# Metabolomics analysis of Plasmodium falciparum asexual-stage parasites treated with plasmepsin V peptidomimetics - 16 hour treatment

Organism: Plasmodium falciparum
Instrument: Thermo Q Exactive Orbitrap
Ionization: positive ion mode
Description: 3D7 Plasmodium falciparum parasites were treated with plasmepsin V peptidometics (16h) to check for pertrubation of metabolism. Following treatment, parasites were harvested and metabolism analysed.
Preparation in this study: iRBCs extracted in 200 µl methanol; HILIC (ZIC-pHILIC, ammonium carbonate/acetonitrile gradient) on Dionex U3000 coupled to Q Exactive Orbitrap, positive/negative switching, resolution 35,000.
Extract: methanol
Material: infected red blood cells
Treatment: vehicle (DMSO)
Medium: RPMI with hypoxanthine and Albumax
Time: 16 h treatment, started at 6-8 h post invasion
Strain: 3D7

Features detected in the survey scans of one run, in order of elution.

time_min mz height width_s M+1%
21.22 281.921 5.7e4 105 -
21.27 298.187 1.1e5 14 -
21.29 203.150 9.8e4 12 -
21.29 256.975 3.8e4 53 -
21.32 130.086 5.3e4 14 -
21.35 189.125 4.4e4 13 -
21.35 215.949 4.4e4 94 -
21.35 189.177 4.3e4 12 -
21.37 340.177 4.4e4 13 -
21.44 116.002 5.6e4 377 -
21.49 259.938 5.1e4 86 -
21.52 123.594 9.8e4 11 -
21.52 229.154 3.7e4 13 -
21.56 340.190 3.7e4 27 -
21.59 139.018 2.1e5 507 -
21.61 171.959 6.5e4 122 -
21.93 337.899 6.6e4 11 -
21.95 160.181 4.5e4 24 -
21.99 189.054 4.6e4 17 -
21.99 362.788 3.8e4 49 -
22.00 351.001 3.7e4 15 -
22.02 212.072 1.7e5 14 9
22.02 155.079 9.2e4 14 -
22.02 344.185 6.3e4 9 -
22.02 265.188 5.5e4 6 -
22.02 211.036 5.5e4 19 -
22.02 247.166 4.3e4 48 -
22.02 134.094 3.9e4 13 -
22.04 303.133 7.6e4 10 18
22.05 230.081 9.2e4 16 9
22.05 177.086 7.9e4 13 -
22.09 161.128 4.6e4 14 -
22.09 274.959 4.2e4 13 -
22.11 257.932 2.2e5 13 -
22.26 498.401 9.2e4 124 -
22.36 100.112 5.2e4 25 -
22.60 226.086 1.3e5 17 15
22.60 225.052 5.9e4 17 -
22.62 130.086 4.0e5 13 6
22.62 169.095 8.9e4 17 5
22.62 244.097 7.6e4 17 13
22.64 203.070 5.6e4 17 -
22.64 100.112 5.2e4 47 -
22.64 283.037 4.6e4 18 -
22.66 331.165 4.7e4 11 12
22.84 266.966 4.4e4 137 -
23.03 272.233 5.0e4 165 -
23.31 212.087 3.8e4 19 -
23.33 100.112 4.4e4 23 -
23.77 100.112 4.4e4 55 -
23.91 175.135 6.1e4 9 -
23.96 175.098 4.5e4 29 -
23.98 175.090 5.9e4 11 9
23.98 175.144 5.4e4 23 -
24.03 176.116 1.3e5 27 -
24.03 231.076 6.1e4 24 -
24.03 158.092 4.9e4 23 -
24.05 197.100 4.1e4 23 -
24.08 257.152 6.5e4 171 -
24.08 386.206 5.2e4 16 12
24.08 211.108 4.1e4 181 -
24.08 130.097 3.8e4 22 -
24.10 254.092 1.1e5 26 -
24.10 219.109 6.3e4 22 -
24.25 157.028 4.2e4 310 -
24.65 212.087 3.7e4 15 -
24.73 344.955 5.8e4 138 -
24.75 300.965 4.3e4 175 -
26.61 748.744 4.2e4 135 -
26.68 204.901 1.1e5 167 -
26.69 222.911 4.7e4 166 -
26.73 321.939 1.1e5 180 -
26.74 130.933 1.4e5 263 -
26.74 277.949 6.2e4 181 -
26.76 303.928 6.3e4 253 -
26.97 159.117 3.7e4 209 -
27.09 281.921 5.5e4 44 -
27.12 380.834 3.7e4 13 -
27.14 96.957 6.1e4 25 -
27.14 362.823 4.0e4 12 -
27.16 280.886 3.8e4 11 -
27.17 236.897 9.8e4 12 -
27.17 137.984 4.3e4 33 -
27.17 446.805 3.9e4 9 -
27.19 162.929 1.9e5 21 -
27.19 302.868 8.9e4 13 -
27.19 320.879 5.2e4 11 -
27.21 368.840 6.3e4 10 -
27.23 386.851 4.9e4 9 -
27.26 268.893 2.5e5 15 -
27.26 434.812 8.2e4 9 -
27.26 474.804 6.1e4 11 -
27.26 540.776 4.8e4 12 -
27.26 396.866 4.4e4 16 -
27.28 202.921 2.4e5 16 -
27.28 308.885 1.5e5 14 -
27.28 374.857 1.3e5 14 -
27.28 352.875 6.9e4 14 -
27.28 414.849 6.4e4 13 -
27.28 580.767 3.9e4 10 -
27.31 440.829 7.4e4 13 -
27.31 334.864 7.0e4 14 -
27.31 387.846 4.4e4 11 -
27.31 418.846 4.3e4 14 -
27.31 326.882 3.7e4 13 -
27.33 252.928 5.7e4 17 -
27.33 301.879 4.0e4 11 -
27.35 480.819 5.1e4 12 -
27.35 337.873 4.6e4 10 -
27.35 586.782 4.1e4 12 -
27.36 546.793 7.7e4 11 -
27.36 175.119 6.6e4 28 -
27.36 610.864 4.6e4 22 -
27.36 443.837 4.2e4 7 -
27.43 317.172 6.1e4 21 -
27.45 183.065 1.1e5 11 13
27.45 165.054 9.2e4 11 -
27.45 312.217 8.9e4 19 17
27.45 203.107 5.7e4 10 -
27.47 221.117 6.8e4 21 -
27.47 277.179 6.0e4 22 -
27.47 459.271 5.1e4 8 -
27.47 415.245 3.9e4 7 -
27.48 259.190 7.9e4 4 -
27.50 413.288 1.1e5 15 52
27.50 218.183 5.7e4 8 -
27.50 503.297 5.7e4 8 -
27.51 526.373 2.1e5 8 34
27.51 161.096 2.0e5 64 -
27.51 251.164 1.2e5 128 -
27.51 254.174 6.4e4 11 -
27.51 537.873 6.1e4 8 -
27.51 724.568 5.4e4 6 -
27.53 223.096 3.8e5 26 -
27.53 179.106 1.9e5 171 -
27.53 294.206 1.7e5 26 -
27.53 287.221 1.3e5 6 -
27.53 312.252 7.3e4 3 -
27.53 244.191 6.7e4 9 -
27.53 262.237 6.5e4 10 -
27.53 247.226 5.9e4 10 -
27.53 213.185 5.6e4 4 -
27.53 434.882 5.5e4 11 -
27.53 237.185 5.2e4 11 -
27.53 252.144 4.6e4 12 -
27.55 277.199 1.4e5 24 -
27.55 308.567 9.5e4 14 -
27.55 211.169 8.5e4 5 -
27.55 231.251 7.8e4 7 -
27.55 308.279 7.6e4 10 -
27.55 227.144 7.5e4 7 -
27.55 428.890 7.5e4 6 -
27.55 255.231 4.1e4 9 -
27.56 380.874 1.3e5 17 -
27.56 302.565 1.2e5 6 -
27.56 360.180 9.1e4 7 -
27.56 800.808 9.0e4 14 -
27.56 284.221 7.8e4 253 -
27.58 290.186 9.4e4 10 -
27.58 579.863 8.8e4 12 -
27.58 210.168 7.6e4 9 -
27.59 268.190 1.6e5 449 -
27.59 239.127 1.6e5 17 -
27.59 242.175 1.6e5 10 -
27.59 789.817 9.5e4 9 -
27.59 486.866 9.1e4 3 -
27.59 424.863 7.9e4 7 -
27.59 570.847 7.6e4 10 -
27.59 621.855 7.6e4 11 -
27.59 273.184 7.3e4 6 -
27.59 213.148 4.0e4 12 -
27.59 234.185 3.8e4 8 -
27.61 632.846 1.9e5 13 -
27.61 191.179 9.6e4 22 -
27.61 552.811 7.9e4 9 -
27.61 222.112 6.2e4 9 -
27.61 663.848 6.0e4 13 -
27.61 132.102 5.9e4 7 -
27.63 194.118 3.7e5 39 -
27.63 214.090 2.9e5 23 -
27.63 212.164 1.1e5 5 -
27.63 413.859 1.1e5 8 -
27.63 253.179 8.2e4 14 -
27.63 247.180 8.0e4 7 -
27.63 227.264 7.8e4 9 -
27.64 209.154 2.7e5 15 -
27.64 446.845 1.9e5 13 -
27.64 177.127 1.8e5 226 -
27.64 674.836 1.1e5 7 -
27.64 123.117 4.7e4 9 -
27.66 280.162 4.2e5 19 -
27.66 167.034 1.4e5 6 -
27.66 194.154 1.2e5 19 -
27.66 151.096 9.2e4 5 -
27.66 694.847 8.6e4 12 -
27.66 185.153 3.7e4 9 -
27.67 234.077 4.5e5 22 -
27.67 209.190 1.3e5 21 -
27.67 464.881 1.1e5 19 -
27.67 153.127 9.7e4 10 -
